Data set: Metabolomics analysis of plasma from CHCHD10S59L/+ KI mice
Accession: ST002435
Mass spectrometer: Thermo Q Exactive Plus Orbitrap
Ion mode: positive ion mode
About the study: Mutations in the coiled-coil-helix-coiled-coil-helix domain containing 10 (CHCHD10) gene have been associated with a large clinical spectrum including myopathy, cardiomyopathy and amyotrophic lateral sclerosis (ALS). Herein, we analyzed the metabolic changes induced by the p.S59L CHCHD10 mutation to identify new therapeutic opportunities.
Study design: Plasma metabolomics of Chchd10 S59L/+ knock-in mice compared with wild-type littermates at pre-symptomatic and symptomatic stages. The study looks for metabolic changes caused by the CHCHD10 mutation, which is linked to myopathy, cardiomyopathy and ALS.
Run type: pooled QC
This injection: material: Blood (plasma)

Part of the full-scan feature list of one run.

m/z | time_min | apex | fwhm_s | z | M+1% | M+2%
98.985 | 9.72 | 6.0e5 | 2 | - | - | -
152.039 | 9.72 | 5.6e5 | 7 | - | - | -
795.021 | 9.72 | 9.9e5 | 4 | 2 | 81 | -
287.111 | 9.72 | 8.1e5 | 3 | - | - | -
497.160 | 9.72 | 5.6e5 | 3 | - | - | -
544.830 | 9.72 | 4.4e5 | 4 | - | - | -
83.061 | 9.73 | 2.1e6 | 1 | - | - | -
192.062 | 9.73 | 1.8e6 | 6 | 1 | 12 | 17
591.334 | 9.73 | 1.0e6 | 3 | - | - | -
504.345 | 9.73 | 8.4e5 | 2 | - | - | -
61.041 | 9.73 | 5.5e5 | 3 | - | - | -
522.042 | 9.73 | 5.0e5 | 4 | 1 | 28 | -
794.018 | 9.74 | 1.4e6 | 3 | 2 | 90 | -
112.076 | 9.74 | 5.2e5 | 5 | - | - | -
123.041 | 9.74 | 4.4e5 | 3 | - | - | -
131.054 | 9.74 | 5.9e5 | 2 | - | - | -
98.985 | 9.74 | 4.8e5 | 1 | - | - | -
345.702 | 9.76 | 8.9e5 | 3 | 2 | 47 | -
72.082 | 9.76 | 4.7e5 | 4 | - | - | -
538.424 | 9.77 | 1.5e6 | 4 | 1 | 41 | -
690.397 | 9.77 | 9.6e5 | 2 | 1 | 52 | 20
527.341 | 9.77 | 5.4e5 | 3 | 2 | 90 | -
548.312 | 9.77 | 1.5e6 | 3 | 1 | 29 | 8
429.721 | 9.77 | 4.5e5 | 3 | 2 | 66 | -
74.097 | 9.78 | 5.4e5 | 9 | - | - | -
532.331 | 9.78 | 1.6e6 | 5 | - | - | -
114.067 | 9.79 | 9.8e5 | 7 | - | - | -
337.098 | 9.79 | 7.2e5 | 3 | - | - | -
85.048 | 9.79 | 5.7e5 | 2 | - | - | -
483.155 | 9.79 | 4.3e5 | 4 | - | - | -
185.033 | 9.79 | 1.8e6 | 3 | 1 | 7 | -
151.048 | 9.79 | 7.7e5 | 3 | - | - | -
102.056 | 9.79 | 7.3e5 | 4 | - | - | -
152.032 | 9.79 | 5.4e5 | 4 | - | - | -
104.107 | 9.80 | 2.7e6 | 1 | - | - | -
215.052 | 9.80 | 2.3e6 | 7 | 1 | 12 | -
83.061 | 9.80 | 1.7e6 | 4 | - | - | -
428.713 | 9.80 | 7.0e5 | 2 | - | - | -
461.186 | 9.80 | 5.8e5 | 3 | 1 | 29 | -
526.334 | 9.80 | 4.5e5 | 2 | 2 | 55 | -
688.381 | 9.80 | 1.7e6 | 3 | - | - | -
792.499 | 9.80 | 6.6e5 | 4 | 2 | 59 | -
651.411 | 9.81 | 7.4e5 | 3 | 1 | 54 | -
129.066 | 9.81 | 4.4e5 | 3 | - | - | -
83.061 | 9.81 | 1.9e6 | 3 | - | - | -
148.074 | 9.81 | 1.2e6 | 4 | - | - | -
344.694 | 9.81 | 9.6e5 | 3 | 2 | 68 | -
98.985 | 9.81 | 5.8e5 | 2 | - | - | -
790.994 | 9.82 | 1.4e6 | 3 | 2 | 86 | -
502.331 | 9.82 | 8.9e5 | 4 | - | - | -
689.382 | 9.82 | 8.7e5 | 3 | 1 | 51 | -
532.832 | 9.82 | 9.6e5 | 4 | - | - | -
570.342 | 9.82 | 6.9e5 | 4 | - | - | -
688.881 | 9.82 | 5.2e5 | 2 | - | - | -
615.352 | 9.82 | 5.1e5 | 3 | 2 | 93 | -
230.096 | 9.82 | 4.5e5 | 4 | - | - | -
520.651 | 9.82 | 7.0e5 | 3 | - | - | -
132.054 | 9.82 | 5.1e5 | 4 | - | - | -
429.215 | 9.82 | 4.4e5 | 3 | 2 | 64 | -
72.081 | 9.82 | 3.9e5 | 2 | - | - | -
85.048 | 9.83 | 4.3e5 | 2 | - | - | -
778.994 | 9.84 | 1.9e6 | 2 | 2 | 112 | -
588.316 | 9.84 | 1.3e6 | 4 | 1 | 39 | -
468.310 | 9.84 | 9.6e5 | 3 | 1 | 32 | -
520.019 | 9.84 | 5.6e5 | 2 | 1 | 33 | -
582.378 | 9.84 | 4.2e5 | 1 | - | - | -
520.826 | 9.84 | 7.6e5 | 3 | - | - | -
503.333 | 9.84 | 4.3e5 | 4 | - | - | -
780.496 | 9.85 | 6.7e5 | 2 | - | - | -
496.624 | 9.85 | 6.6e5 | 2 | - | - | -
391.285 | 9.85 | 5.0e5 | 9 | - | - | -
766.994 | 9.85 | 1.9e6 | 2 | 2 | 95 | -
664.380 | 9.85 | 9.2e5 | 3 | 1 | 36 | -
86.061 | 9.85 | 7.3e5 | 14 | - | - | -
151.116 | 9.85 | 5.2e5 | 32 | - | - | -
132.102 | 9.86 | 1.8e6 | 16 | - | - | -
143.082 | 9.86 | 1.7e6 | 5 | - | - | -
332.694 | 9.86 | 1.1e6 | 3 | - | - | -
149.024 | 9.86 | 5.5e5 | 6 | - | - | -
61.041 | 9.86 | 6.9e5 | 8 | - | - | -
72.081 | 9.86 | 4.5e5 | 2 | - | - | -
327.009 | 9.86 | 3.9e5 | 7 | - | - | -
496.054 | 9.87 | 1.8e6 | 3 | 1 | 34 | -
500.351 | 9.87 | 1.2e6 | 4 | - | - | -
566.313 | 9.87 | 6.7e5 | 7 | - | - | -
58.065 | 9.87 | 5.2e5 | 4 | - | - | -
105.111 | 9.87 | 4.1e5 | 4 | - | - | -
508.827 | 9.88 | 9.2e5 | 4 | - | - | -
766.488 | 9.88 | 5.1e5 | 3 | - | - | -
522.797 | 9.88 | 4.0e5 | 3 | - | - | -
496.633 | 9.89 | 2.2e6 | 3 | 1 | 20 | -
125.000 | 9.89 | 1.7e6 | 5 | - | - | -
98.985 | 9.89 | 1.4e6 | 5 | - | - | -
166.063 | 9.89 | 4.7e5 | 4 | - | - | -
497.783 | 9.89 | 4.6e5 | 3 | - | - | -
535.300 | 9.90 | 2.4e6 | 6 | - | - | -
599.442 | 9.90 | 8.0e5 | 4 | - | - | -
333.195 | 9.90 | 6.1e5 | 5 | - | - | -
755.995 | 9.90 | 2.4e6 | 4 | 2 | 56 | -
192.062 | 9.91 | 1.9e6 | 7 | - | - | -
496.043 | 9.91 | 9.9e5 | 3 | - | - | -
289.178 | 9.91 | 9.6e5 | 3 | - | - | -
171.149 | 9.91 | 6.6e5 | 7 | - | - | -
192.069 | 9.91 | 5.4e5 | 11 | - | - | -
160.097 | 9.91 | 1.5e6 | 6 | - | - | -
765.984 | 9.91 | 5.3e5 | 3 | - | - | -
518.813 | 9.91 | 5.2e5 | 3 | - | - | -
522.358 | 9.92 | 1.2e6 | 6 | 1 | 27 | -
536.297 | 9.92 | 7.3e5 | 3 | - | - | -
200.092 | 9.92 | 7.6e5 | 3 | - | - | -
110.009 | 9.93 | 1.4e6 | 19 | 1 | 15 | 18
568.326 | 9.93 | 9.2e5 | 4 | 1 | 29 | -
287.111 | 9.93 | 1.3e6 | 3 | - | - | -
506.318 | 9.93 | 7.3e5 | 2 | 2 | 78 | -
538.352 | 9.93 | 4.3e5 | 6 | 1 | 28 | -
83.061 | 9.94 | 1.9e6 | 9 | - | - | -
279.171 | 9.94 | 8.6e5 | 3 | 1 | 22 | -
497.160 | 9.94 | 1.4e6 | 4 | 1 | 28 | -
159.113 | 9.96 | 6.1e5 | 4 | 1 | 12 | -
532.281 | 9.97 | 2.2e6 | 4 | 1 | 28 | -
74.097 | 9.97 | 6.4e5 | 2 | - | - | -
505.310 | 9.97 | 4.4e5 | 3 | 2 | 51 | -
516.307 | 9.97 | 2.6e6 | 4 | 1 | 26 | -
562.301 | 9.97 | 5.4e5 | 4 | - | - | -
584.336 | 9.98 | 1.9e6 | 4 | 1 | 39 | 8
564.368 | 9.98 | 4.5e5 | 4 | 1 | 27 | -
248.150 | 9.99 | 1.1e6 | 4 | 1 | 14 | -
520.282 | 9.99 | 4.4e5 | 3 | 1 | 29 | -
106.087 | 9.99 | 1.7e6 | 20 | - | - | -
504.307 | 9.99 | 4.9e5 | 3 | - | - | -
141.066 | 10.00 | 5.1e5 | 6 | 1 | 11 | -
316.224 | 10.01 | 9.8e5 | 4 | 1 | 18 | -
189.124 | 10.04 | 4.2e5 | 11 | - | - | -
72.082 | 10.04 | 8.4e5 | 12 | - | - | -
86.061 | 10.04 | 5.6e5 | 2 | - | - | -
540.367 | 10.06 | 2.2e6 | 3 | 1 | 29 | 6
204.124 | 10.06 | 1.9e6 | 9 | 1 | 9 | -
74.097 | 10.06 | 9.2e5 | 19 | 1 | 6 | -
176.165 | 10.07 | 1.3e6 | 4 | - | - | -
708.447 | 10.07 | 9.8e5 | 3 | 1 | 36 | -
83.061 | 10.08 | 2.3e6 | 6 | - | - | -
119.090 | 10.08 | 9.9e5 | 2 | - | - | -
127.051 | 10.08 | 7.4e5 | 4 | - | - | -
114.092 | 10.08 | 7.0e5 | 9 | - | - | -
692.416 | 10.08 | 6.9e5 | 3 | 1 | 51 | -
267.664 | 10.08 | 4.3e5 | 2 | - | - | -
158.082 | 10.08 | 1.5e6 | 218 | - | - | -
184.095 | 10.09 | 1.4e6 | 2 | - | - | -
60.081 | 10.09 | 9.1e5 | 2 | - | - | -
85.029 | 10.09 | 7.7e5 | 2 | - | - | -
240.090 | 10.09 | 4.5e5 | 4 | - | - | -
416.112 | 10.09 | 4.2e5 | 4 | - | - | -
104.108 | 10.09 | 2.4e6 | 6 | - | - | -
103.040 | 10.09 | 2.1e6 | 5 | - | - | -
60.082 | 10.09 | 1.0e6 | 4 | - | - | -
582.320 | 10.09 | 8.8e5 | 3 | - | - | -
561.340 | 10.09 | 7.2e5 | 4 | - | - | -
290.127 | 10.09 | 4.9e5 | 9 | - | - | -
106.087 | 10.10 | 1.7e6 | 54 | - | - | -
558.320 | 10.10 | 1.1e6 | 3 | 1 | 42 | -
200.069 | 10.10 | 7.7e5 | 3 | - | - | -
112.076 | 10.10 | 9.2e5 | 19 | - | - | -
84.045 | 10.10 | 5.6e5 | 7 | - | - | -
534.320 | 10.11 | 3.1e6 | 6 | 1 | 32 | -
560.336 | 10.11 | 2.7e6 | 3 | - | - | -
70.066 | 10.11 | 5.9e5 | 8 | - | - | -
578.347 | 10.11 | 5.0e5 | 3 | - | - | -
518.325 | 10.11 | 4.5e5 | 3 | - | - | -
162.382 | 10.11 | 4.4e5 | 5 | - | - | -
136.112 | 10.12 | 4.4e5 | 2 | - | - | -
175.108 | 10.12 | 1.3e6 | 5 | - | - | -
61.041 | 10.12 | 7.7e5 | 12 | - | - | -
542.326 | 10.12 | 4.0e5 | 4 | - | - | -
86.061 | 10.13 | 6.7e5 | 11 | - | - | -
196.074 | 10.14 | 4.8e5 | 6 | - | - | -
319.224 | 10.15 | 2.9e6 | 3 | 1 | 15 | -
180.100 | 10.15 | 5.4e5 | 3 | - | - | -
299.161 | 10.15 | 6.2e5 | 3 | - | - | -
277.117 | 10.15 | 5.9e5 | 4 | - | - | -
141.072 | 10.15 | 5.1e5 | 7 | - | - | -
176.140 | 10.15 | 4.8e5 | 2 | - | - | -
120.102 | 10.15 | 4.2e5 | 30 | - | - | -
297.179 | 10.16 | 2.5e6 | 4 | 1 | 13 | -
59.074 | 10.16 | 1.7e6 | 3 | - | - | -
74.061 | 10.16 | 7.8e5 | 8 | - | - | -
562.351 | 10.16 | 5.7e5 | 3 | - | - | -
348.071 | 10.17 | 2.6e6 | 5 | - | - | -
122.097 | 10.17 | 2.5e6 | 89 | - | - | -
255.134 | 10.18 | 2.0e6 | 3 | - | - | -
59.074 | 10.18 | 1.7e6 | 2 | - | - | -
120.093 | 10.18 | 1.7e6 | 6 | - | - | -
159.115 | 10.18 | 5.4e5 | 4 | - | - | -
189.124 | 10.18 | 8.6e5 | 3 | - | - | -
313.153 | 10.18 | 8.2e5 | 4 | - | - | -
315.229 | 10.18 | 6.3e5 | 3 | - | - | -
100.076 | 10.18 | 5.3e5 | 22 | - | - | -
317.255 | 10.19 | 4.5e5 | 5 | - | - | -
118.052 | 10.19 | 2.1e6 | 3 | - | - | -
552.321 | 10.19 | 4.5e5 | 4 | - | - | -
160.122 | 10.19 | 4.2e5 | 6 | - | - | -
104.108 | 10.20 | 2.6e6 | 9 | - | - | -
184.072 | 10.20 | 7.1e5 | 5 | - | - | -
157.046 | 10.20 | 4.8e5 | 5 | - | - | -
118.121 | 10.20 | 1.8e6 | 2 | - | - | -
173.092 | 10.20 | 3.9e5 | 3 | - | - | -
262.129 | 10.21 | 4.7e5 | 4 | - | - | -
118.053 | 10.23 | 1.4e6 | 2 | - | - | -
83.061 | 10.23 | 1.7e6 | 2 | - | - | -
664.384 | 10.23 | 1.2e6 | 3 | 1 | 43 | 11
191.103 | 10.23 | 4.8e5 | 4 | - | - | -
279.171 | 10.24 | 6.3e5 | 3 | 1 | 21 | -
72.082 | 10.24 | 6.4e5 | 5 | - | - | -
174.113 | 10.24 | 5.5e5 | 4 | - | - | -
127.123 | 10.24 | 3.9e5 | 5 | - | - | -
86.061 | 10.25 | 6.9e5 | 3 | - | - | -
558.320 | 10.25 | 9.6e5 | 5 | 1 | 36 | -
152.071 | 10.26 | 1.3e6 | 4 | 1 | 13 | -
72.082 | 10.27 | 8.4e5 | 3 | - | - | -
61.041 | 10.27 | 6.1e5 | 3 | - | - | -
58.066 | 10.27 | 4.9e5 | 1 | - | - | -
114.067 | 10.28 | 6.6e5 | 4 | - | - | -
176.129 | 10.28 | 1.2e6 | 4 | 1 | 11 | -
88.076 | 10.30 | 1.6e6 | 23 | - | - | -
267.664 | 10.31 | 2.0e6 | 4 | - | - | -
204.124 | 10.31 | 1.5e6 | 8 | - | - | -
130.050 | 10.31 | 6.9e5 | 13 | - | - | -
70.066 | 10.31 | 5.0e5 | 6 | - | - | -
58.066 | 10.31 | 4.4e5 | 2 | - | - | -
192.062 | 10.31 | 4.0e5 | 13 | - | - | -
83.061 | 10.31 | 1.8e6 | 4 | - | - | -
213.124 | 10.31 | 1.2e6 | 7 | 1 | 12 | -
187.108 | 10.31 | 5.8e5 | 4 | 1 | 10 | -
268.165 | 10.32 | 7.4e5 | 4 | 2 | 19 | -
211.106 | 10.32 | 6.1e5 | 5 | - | - | -
540.367 | 10.32 | 5.5e5 | 6 | 1 | 40 | -
590.310 | 10.32 | 3.9e5 | 4 | - | - | -
88.076 | 10.33 | 1.6e6 | 1 | - | - | -
114.067 | 10.33 | 6.1e5 | 10 | - | - | -
83.061 | 10.33 | 1.6e6 | 4 | - | - | -
572.276 | 10.34 | 7.9e5 | 5 | 1 | 31 | -
182.058 | 10.34 | 2.2e6 | 5 | 1 | 10 | -
556.303 | 10.34 | 1.5e6 | 5 | 1 | 32 | -
678.400 | 10.34 | 5.8e5 | 3 | - | - | -
61.041 | 10.34 | 6.4e5 | 3 | - | - | -
110.009 | 10.35 | 8.0e5 | 5 | - | - | -
267.135 | 10.35 | 1.2e6 | 4 | 1 | 14 | -
309.179 | 10.35 | 7.8e5 | 4 | 1 | 16 | -
58.066 | 10.35 | 7.6e5 | 3 | - | - | -
265.203 | 10.35 | 5.2e5 | 6 | - | - | -
74.097 | 10.36 | 7.5e5 | 6 | - | - | -
518.325 | 10.37 | 2.4e6 | 4 | 1 | 34 | -
145.099 | 10.37 | 1.8e6 | 5 | 1 | 7 | -
259.666 | 10.37 | 1.5e6 | 4 | 2 | 29 | -
84.081 | 10.37 | 9.5e5 | 5 | - | - | -
574.292 | 10.37 | 4.5e5 | 3 | 1 | 30 | -
261.181 | 10.37 | 4.0e5 | 5 | - | - | -
547.387 | 10.37 | 1.7e6 | 3 | 1 | 33 | 7
288.201 | 10.37 | 5.6e5 | 3 | - | - | -
72.082 | 10.38 | 7.6e5 | 4 | - | - | -
140.069 | 10.38 | 5.7e5 | 10 | - | - | -
520.342 | 10.38 | 6.7e5 | 2 | 1 | 28 | -
497.345 | 10.38 | 5.7e5 | 2 | - | - | -
574.316 | 10.38 | 5.2e5 | 4 | 1 | 37 | -
72.082 | 10.39 | 7.9e5 | 3 | - | - | -
61.041 | 10.39 | 6.0e5 | 2 | - | - | -
86.061 | 10.40 | 6.1e5 | 9 | - | - | -
454.330 | 10.40 | 4.9e5 | 3 | 1 | 28 | -
144.066 | 10.41 | 1.1e6 | 12 | - | - | -
110.072 | 10.41 | 5.1e5 | 3 | - | - | -
61.041 | 10.41 | 5.6e5 | 4 | - | - | -
600.331 | 10.41 | 4.7e5 | 14 | 1 | 41 | -
588.271 | 10.42 | 2.4e6 | 3 | 1 | 30 | 8
508.305 | 10.45 | 7.2e5 | 5 | 1 | 28 | -
538.352 | 10.45 | 2.5e6 | 7 | 1 | 30 | 5
86.061 | 10.47 | 5.8e5 | 3 | - | - | -
532.304 | 10.47 | 5.1e5 | 6 | 1 | 33 | -
83.061 | 10.48 | 1.9e6 | 36 | - | - | -
511.324 | 10.48 | 1.1e6 | 9 | - | - | -
566.310 | 10.48 | 6.3e5 | 9 | - | - | -
534.374 | 10.48 | 4.0e5 | 4 | 1 | 27 | -
406.271 | 10.48 | 5.4e5 | 4 | 1 | 30 | -
213.064 | 10.49 | 1.4e6 | 5 | 1 | 8 | -
533.371 | 10.49 | 1.3e6 | 4 | - | - | -
61.041 | 10.49 | 5.8e5 | 3 | - | - | -
191.103 | 10.50 | 1.7e6 | 4 | 1 | 9 | -
112.076 | 10.50 | 1.6e6 | 6 | 1 | 7 | -
197.090 | 10.50 | 2.6e6 | 5 | - | - | -
70.066 | 10.50 | 1.2e6 | 6 | 1 | 5 | -
152.071 | 10.50 | 6.8e5 | 4 | - | - | -
72.045 | 10.50 | 5.6e5 | 5 | - | - | -
564.295 | 10.51 | 6.5e5 | 4 | 1 | 29 | -
183.074 | 10.51 | 5.2e5 | 4 | - | - | -
219.098 | 10.52 | 8.0e5 | 4 | 1 | 10 | -
650.368 | 10.52 | 1.6e6 | 3 | 1 | 35 | 9
576.331 | 10.52 | 1.1e6 | 12 | 1 | 30 | -
114.092 | 10.55 | 5.0e5 | 7 | - | - | -
578.347 | 10.55 | 4.0e5 | 10 | 1 | 38 | -
306.156 | 10.55 | 4.4e5 | 4 | 1 | 18 | -
61.041 | 10.56 | 6.0e5 | 4 | - | - | -
261.145 | 10.56 | 1.2e6 | 3 | 1 | 12 | -
572.298 | 10.56 | 9.2e5 | 4 | 1 | 27 | 4
588.272 | 10.56 | 5.2e5 | 4 | 1 | 28 | -
518.325 | 10.56 | 4.2e5 | 4 | 1 | 29 | -
130.050 | 10.57 | 5.4e5 | 5 | - | - | -
522.357 | 10.57 | 3.9e5 | 5 | 1 | 24 | -
508.305 | 10.58 | 1.7e6 | 5 | 1 | 29 | -
61.041 | 10.59 | 5.4e5 | 1 | - | - | -
112.076 | 10.59 | 5.9e5 | 9 | - | - | -
592.326 | 10.60 | 1.6e6 | 5 | 1 | 30 | -
265.155 | 10.60 | 8.2e5 | 4 | 1 | 16 | -
614.310 | 10.60 | 4.4e5 | 8 | 1 | 41 | -
190.119 | 10.61 | 2.0e6 | 4 | 1 | 9 | -
88.076 | 10.61 | 1.7e6 | 38 | - | - | -
61.041 | 10.61 | 6.1e5 | 3 | - | - | -
129.066 | 10.62 | 5.2e5 | 4 | - | - | -
212.101 | 10.62 | 5.0e5 | 4 | 1 | 11 | -
548.300 | 10.63 | 2.5e6 | 5 | 1 | 26 | -
72.082 | 10.63 | 7.4e5 | 37 | - | - | -
512.336 | 10.64 | 2.8e6 | 5 | 1 | 26 | -
418.271 | 10.64 | 5.5e5 | 4 | 1 | 24 | -
257.125 | 10.65 | 5.9e5 | 4 | 1 | 11 | -
594.342 | 10.65 | 4.3e5 | 4 | 1 | 30 | -
130.050 | 10.66 | 1.5e6 | 9 | - | - | -
722.463 | 10.66 | 4.0e5 | 4 | - | - | -
195.074 | 10.67 | 9.6e5 | 3 | 1 | 11 | -
144.066 | 10.67 | 1.0e6 | 9 | - | - | -
102.056 | 10.68 | 1.3e6 | 4 | 1 | 5 | -
61.041 | 10.68 | 6.3e5 | 4 | - | - | -
201.124 | 10.69 | 1.1e6 | 5 | 1 | 10 | -
590.310 | 10.70 | 2.6e6 | 4 | 1 | 31 | -
566.310 | 10.71 | 1.8e6 | 4 | 1 | 26 | -
139.059 | 10.72 | 7.8e5 | 4 | 1 | 6 | -
102.092 | 10.72 | 4.8e5 | 117 | - | - | -
114.092 | 10.72 | 5.1e5 | 7 | - | - | -
114.055 | 10.73 | 6.2e5 | 2 | - | - | -
215.139 | 10.73 | 4.2e5 | 4 | 1 | 14 | -
290.135 | 10.74 | 5.2e5 | 4 | 1 | 17 | -
220.067 | 10.74 | 4.9e5 | 6 | - | - | -
510.320 | 10.74 | 5.1e5 | 7 | - | - | -
61.041 | 10.74 | 6.1e5 | 2 | - | - | -
113.071 | 10.75 | 3.1e6 | 5 | 1 | 6 | -
114.055 | 10.75 | 9.0e5 | 5 | - | - | -
177.100 | 10.75 | 4.0e5 | 5 | - | - | -
70.066 | 10.75 | 1.9e6 | 6 | 1 | 5 | -
204.124 | 10.75 | 1.9e6 | 3 | - | - | -
130.050 | 10.75 | 1.1e6 | 5 | - | - | -
115.087 | 10.75 | 9.8e5 | 3 | 1 | 8 | -
144.066 | 10.75 | 9.7e5 | 2 | - | - | -
619.446 | 10.75 | 4.1e5 | 3 | 1 | 36 | -
141.066 | 10.76 | 4.5e5 | 5 | - | - | -
187.144 | 10.77 | 1.2e6 | 5 | 1 | 14 | -
574.313 | 10.79 | 1.8e6 | 8 | 1 | 31 | -
590.287 | 10.79 | 1.7e6 | 7 | 1 | 29 | 8
534.320 | 10.79 | 7.0e5 | 7 | 1 | 30 | -
114.092 | 10.79 | 4.6e5 | 1 | - | - | -
167.082 | 10.80 | 4.6e5 | 5 | - | - | -
61.041 | 10.81 | 6.0e5 | 3 | - | - | -
86.061 | 10.82 | 1.1e6 | 20 | 1 | 6 | -
230.150 | 10.82 | 9.5e5 | 4 | 1 | 11 | -
694.431 | 10.82 | 7.3e5 | 4 | - | - | -
114.092 | 10.82 | 5.0e5 | 2 | - | - | -
74.097 | 10.84 | 7.6e5 | 39 | - | - | -
278.081 | 10.84 | 6.7e5 | 4 | 1 | 13 | -
61.041 | 10.84 | 6.0e5 | 2 | - | - | -
257.125 | 10.85 | 5.1e5 | 4 | 1 | 11 | -
525.834 | 10.85 | 4.4e5 | 5 | - | - | -
477.308 | 10.87 | 4.7e5 | 5 | - | - | -
138.055 | 10.87 | 1.8e6 | 2 | - | - | -
119.090 | 10.87 | 1.7e6 | 4 | - | - | -
130.050 | 10.87 | 9.8e5 | 5 | - | - | -
160.134 | 10.87 | 6.9e5 | 2 | - | - | -
511.818 | 10.88 | 8.1e5 | 4 | 2 | 73 | -
114.067 | 10.89 | 2.6e6 | 2 | 1 | 6 | -
303.885 | 10.89 | 4.6e5 | 2 | - | - | -
178.087 | 10.90 | 8.0e5 | 5 | 1 | 10 | -
229.119 | 10.91 | 1.1e6 | 5 | 1 | 14 | -
185.129 | 10.91 | 6.9e5 | 6 | 1 | 11 | -
533.371 | 10.92 | 5.8e5 | 4 | 1 | 33 | -
614.348 | 10.93 | 8.7e5 | 4 | 2 | 76 | -
550.315 | 10.97 | 1.7e6 | 5 | 1 | 33 | -
249.109 | 10.97 | 8.8e5 | 3 | - | - | -
614.311 | 10.97 | 6.4e5 | 9 | - | - | -
130.050 | 10.98 | 7.7e5 | 2 | - | - | -
112.076 | 10.98 | 6.1e5 | 33 | - | - | -
496.341 | 10.98 | 2.5e6 | 4 | 1 | 30 | -
520.341 | 10.98 | 6.6e5 | 4 | - | - | -
279.171 | 10.98 | 4.1e5 | 4 | - | - | -
680.416 | 10.99 | 4.9e5 | 3 | 1 | 39 | -
455.140 | 10.99 | 2.9e6 | 3 | 1 | 18 | 4
147.077 | 10.99 | 1.3e6 | 3 | - | - | -
106.087 | 11.00 | 1.5e6 | 2 | - | - | -
482.253 | 11.00 | 8.3e5 | 4 | - | - | -
132.102 | 11.00 | 1.3e6 | 18 | - | - | -
566.311 | 11.01 | 2.9e6 | 8 | 1 | 28 | -
83.061 | 11.01 | 1.8e6 | 4 | - | - | -
758.572 | 11.01 | 1.5e6 | 1 | - | - | -
594.342 | 11.01 | 8.4e5 | 7 | 1 | 31 | -
616.327 | 11.01 | 4.3e5 | 6 | 1 | 28 | -
199.072 | 11.01 | 2.9e6 | 5 | 1 | 8 | -
433.158 | 11.01 | 1.7e6 | 4 | 1 | 24 | -
